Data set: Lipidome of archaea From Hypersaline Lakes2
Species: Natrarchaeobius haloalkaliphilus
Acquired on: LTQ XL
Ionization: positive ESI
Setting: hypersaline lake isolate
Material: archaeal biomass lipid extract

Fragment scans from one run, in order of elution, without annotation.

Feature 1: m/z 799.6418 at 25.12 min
BEGIN PEAKS
(177.186 50)
(309.180 54)
(341.328 80)
(353.394 39)
(385.263 100)
(397.341 29)
(441.257 30)
(547.458 80)
(711.608 43)
(755.648 72)
END PEAKS

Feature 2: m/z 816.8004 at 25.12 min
BEGIN PEAKS
(177.136 4)
(247.151 10)
(265.312 4)
(269.066 25)
(341.364 4)
(385.359 6)
(543.312 62)
(547.426 5)
(799.682 100)
(800.680 40)
END PEAKS

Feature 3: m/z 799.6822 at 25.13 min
BEGIN PEAKS
(177.215 42)
(265.180 36)
(309.301 61)
(341.308 62)
(353.322 34)
(385.286 85)
(397.289 34)
(547.462 100)
(711.793 48)
(755.532 57)
END PEAKS

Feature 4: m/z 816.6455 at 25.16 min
BEGIN PEAKS
(177.191 3)
(247.233 4)
(265.172 3)
(269.219 12)
(309.315 3)
(385.229 6)
(543.517 33)
(547.349 5)
(799.617 100)
(800.577 44)
END PEAKS

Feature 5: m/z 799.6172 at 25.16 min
BEGIN PEAKS
(177.134 32)
(221.259 27)
(265.236 43)
(309.135 34)
(341.304 65)
(353.357 46)
(385.191 59)
(547.400 100)
(711.553 52)
(755.632 54)
END PEAKS

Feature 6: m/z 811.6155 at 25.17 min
BEGIN PEAKS
(373.397 54)
(529.508 48)
(537.609 80)
(655.076 67)
(655.706 100)
(735.551 100)
(791.592 71)
(792.657 93)
(793.607 55)
(809.628 51)
END PEAKS

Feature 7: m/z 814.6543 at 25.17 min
BEGIN PEAKS
(247.016 100)
(248.040 5)
(520.112 4)
(520.996 20)
(621.730 3)
(794.565 4)
(795.567 6)
(796.717 3)
(797.603 20)
(798.647 3)
END PEAKS

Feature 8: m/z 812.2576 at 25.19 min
BEGIN PEAKS
(247.137 100)
(521.157 15)
(529.424 7)
(537.702 11)
(654.871 7)
(655.646 11)
(735.694 9)
(793.594 7)
(795.411 10)
(809.655 7)
END PEAKS

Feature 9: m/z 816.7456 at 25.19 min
BEGIN PEAKS
(265.302 4)
(269.012 6)
(309.375 5)
(341.235 5)
(353.292 3)
(385.252 6)
(543.389 19)
(547.430 5)
(799.633 100)
(800.618 47)
END PEAKS

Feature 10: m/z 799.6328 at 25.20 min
BEGIN PEAKS
(265.160 43)
(309.362 47)
(341.267 85)
(353.284 43)
(385.273 81)
(397.411 40)
(441.309 39)
(547.344 100)
(711.586 56)
(755.559 53)
END PEAKS

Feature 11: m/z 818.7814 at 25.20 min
BEGIN PEAKS
(269.056 8)
(309.309 4)
(341.344 4)
(385.394 6)
(543.391 19)
(544.456 5)
(547.463 6)
(799.645 100)
(800.659 47)
(801.650 13)
END PEAKS

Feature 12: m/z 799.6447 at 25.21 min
BEGIN PEAKS
(177.172 41)
(221.204 28)
(265.239 40)
(309.241 42)
(341.299 78)
(353.306 38)
(385.272 95)
(547.365 100)
(711.585 50)
(755.678 59)
END PEAKS

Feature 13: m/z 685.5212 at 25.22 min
BEGIN PEAKS
(177.141 42)
(221.132 35)
(265.226 38)
(271.280 43)
(309.224 44)
(315.212 55)
(353.305 32)
(503.414 100)
(597.459 39)
(641.535 44)
END PEAKS

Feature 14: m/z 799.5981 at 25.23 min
BEGIN PEAKS
(221.136 43)
(265.240 60)
(309.302 39)
(341.296 88)
(353.348 56)
(385.361 100)
(397.357 30)
(547.399 95)
(711.722 64)
(755.663 54)
END PEAKS

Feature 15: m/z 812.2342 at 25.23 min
BEGIN PEAKS
(247.141 100)
(374.381 44)
(521.047 29)
(528.473 30)
(537.672 35)
(655.597 53)
(735.732 44)
(792.685 27)
(795.523 30)
(810.732 33)
END PEAKS

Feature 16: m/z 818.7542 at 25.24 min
BEGIN PEAKS
(269.099 4)
(309.313 4)
(341.367 5)
(353.281 3)
(385.367 5)
(543.444 9)
(547.400 5)
(799.731 100)
(800.624 44)
(801.639 12)
END PEAKS

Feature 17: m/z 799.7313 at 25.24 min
BEGIN PEAKS
(177.230 30)
(265.207 40)
(309.294 34)
(341.357 53)
(353.395 40)
(385.252 79)
(397.295 36)
(547.433 100)
(711.618 48)
(755.708 33)
END PEAKS

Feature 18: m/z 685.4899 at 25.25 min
BEGIN PEAKS
(221.202 34)
(265.251 33)
(271.305 44)
(309.214 44)
(315.232 67)
(353.270 28)
(397.379 23)
(503.411 100)
(597.416 53)
(641.511 41)
END PEAKS

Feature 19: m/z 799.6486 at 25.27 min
BEGIN PEAKS
(221.139 26)
(265.236 43)
(309.230 54)
(341.251 71)
(353.198 38)
(385.299 80)
(397.301 33)
(547.543 100)
(711.629 61)
(755.482 49)
END PEAKS

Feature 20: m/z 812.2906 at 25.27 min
BEGIN PEAKS
(357.426 44)
(537.485 100)
(551.679 40)
(655.663 80)
(735.727 45)
(791.962 32)
(793.207 62)
(794.548 64)
(795.679 79)
(809.628 36)
END PEAKS

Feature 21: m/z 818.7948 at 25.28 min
BEGIN PEAKS
(309.211 3)
(341.369 4)
(353.280 3)
(385.294 5)
(543.557 5)
(547.344 5)
(799.635 100)
(800.589 41)
(801.609 12)
END PEAKS

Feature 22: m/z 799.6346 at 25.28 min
BEGIN PEAKS
(177.209 43)
(221.219 39)
(265.187 63)
(309.321 48)
(341.354 84)
(353.341 56)
(385.258 90)
(547.410 100)
(711.616 69)
(755.561 50)
END PEAKS

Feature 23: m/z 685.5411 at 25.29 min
BEGIN PEAKS
(221.165 34)
(265.123 39)
(309.263 42)
(315.272 62)
(353.356 35)
(397.357 20)
(503.340 100)
(504.305 22)
(597.481 36)
(641.525 43)
END PEAKS

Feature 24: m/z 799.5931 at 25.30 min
BEGIN PEAKS
(177.158 31)
(265.226 49)
(309.193 40)
(341.400 80)
(353.311 41)
(385.391 87)
(397.380 34)
(547.471 100)
(711.618 54)
(755.594 61)
END PEAKS

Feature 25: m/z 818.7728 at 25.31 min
BEGIN PEAKS
(265.252 3)
(309.295 3)
(341.294 4)
(353.365 4)
(385.315 7)
(543.366 4)
(547.451 5)
(799.592 100)
(800.624 45)
(801.642 12)
END PEAKS

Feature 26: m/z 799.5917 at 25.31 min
BEGIN PEAKS
(177.217 29)
(221.232 34)
(265.141 43)
(309.335 36)
(341.224 62)
(353.279 30)
(385.285 100)
(547.421 72)
(711.595 38)
(755.650 49)
END PEAKS

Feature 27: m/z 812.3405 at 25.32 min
BEGIN PEAKS
(374.190 49)
(537.715 100)
(551.625 51)
(655.670 88)
(735.799 73)
(792.976 39)
(793.585 52)
(794.923 57)
(795.648 58)
(810.713 51)
END PEAKS

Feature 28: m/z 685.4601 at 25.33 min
BEGIN PEAKS
(177.177 43)
(221.219 37)
(265.127 43)
(271.219 43)
(309.197 36)
(315.198 64)
(353.324 33)
(503.415 100)
(597.469 34)
(641.505 42)
END PEAKS

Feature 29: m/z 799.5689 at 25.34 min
BEGIN PEAKS
(177.133 37)
(221.238 36)
(265.243 37)
(309.279 41)
(341.408 63)
(353.370 41)
(385.237 90)
(547.401 100)
(711.542 43)
(755.672 61)
END PEAKS

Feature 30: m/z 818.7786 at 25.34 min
BEGIN PEAKS
(177.203 3)
(341.268 5)
(385.264 6)
(547.454 6)
(799.603 100)
(800.592 46)
(801.676 13)
END PEAKS
